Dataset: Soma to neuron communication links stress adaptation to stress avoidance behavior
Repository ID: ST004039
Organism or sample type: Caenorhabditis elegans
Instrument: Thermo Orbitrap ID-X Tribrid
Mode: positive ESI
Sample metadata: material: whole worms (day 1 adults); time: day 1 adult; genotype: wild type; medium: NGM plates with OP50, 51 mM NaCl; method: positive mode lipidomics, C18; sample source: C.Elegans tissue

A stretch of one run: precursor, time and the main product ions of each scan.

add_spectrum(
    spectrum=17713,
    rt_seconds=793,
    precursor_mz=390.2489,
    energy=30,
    mzs=[149.023,152.140,177.075,183.935],
    intensities=[100,17,18,17]
)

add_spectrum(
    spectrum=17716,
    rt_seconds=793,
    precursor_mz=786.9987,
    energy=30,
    mzs=[86.096,184.073,185.076],
    intensities=[3,100,4]
)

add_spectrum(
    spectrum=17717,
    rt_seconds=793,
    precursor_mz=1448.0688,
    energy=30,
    mzs=[177.053,265.251,577.523,589.522],
    intensities=[23,29,100,78]
)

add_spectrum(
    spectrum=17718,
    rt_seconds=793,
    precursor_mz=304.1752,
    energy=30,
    mzs=[126.314,152.438,167.250,184.815,273.599],
    intensities=[79,78,100,85,88]
)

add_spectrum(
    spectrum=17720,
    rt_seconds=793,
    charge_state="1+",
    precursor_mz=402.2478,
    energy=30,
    mzs=[84.047,101.060,150.482,219.333,347.423],
    intensities=[81,100,69,89,77]
)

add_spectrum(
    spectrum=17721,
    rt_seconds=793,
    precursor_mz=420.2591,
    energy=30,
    mzs=[72.231,99.044,112.664,121.730,209.050,326.087],
    intensities=[85,87,85,93,100,95]
)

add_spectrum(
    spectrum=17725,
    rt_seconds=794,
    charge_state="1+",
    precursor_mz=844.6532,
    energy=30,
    mzs=[184.073,786.595],
    intensities=[100,7]
)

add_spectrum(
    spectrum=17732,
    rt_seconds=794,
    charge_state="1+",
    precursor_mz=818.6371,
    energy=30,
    mzs=[100.915,184.073,252.943,708.133],
    intensities=[5,100,5,7]
)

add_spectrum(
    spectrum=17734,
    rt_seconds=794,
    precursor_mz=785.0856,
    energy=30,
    mzs=[86.096,146.981,170.057,184.073,615.532,616.537],
    intensities=[4,5,2,100,7,3]
)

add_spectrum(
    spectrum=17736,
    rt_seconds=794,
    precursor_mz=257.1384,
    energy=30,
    mzs=[196.958],
    intensities=[100]
)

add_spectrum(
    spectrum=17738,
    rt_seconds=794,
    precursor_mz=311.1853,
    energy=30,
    mzs=[57.905,84.870,94.227,119.286,128.419,271.451,279.770],
    intensities=[89,97,100,99,88,95,98]
)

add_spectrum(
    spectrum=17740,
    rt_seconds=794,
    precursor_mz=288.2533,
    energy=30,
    mzs=[106.086,108.070,141.915,227.203],
    intensities=[100,42,34,43]
)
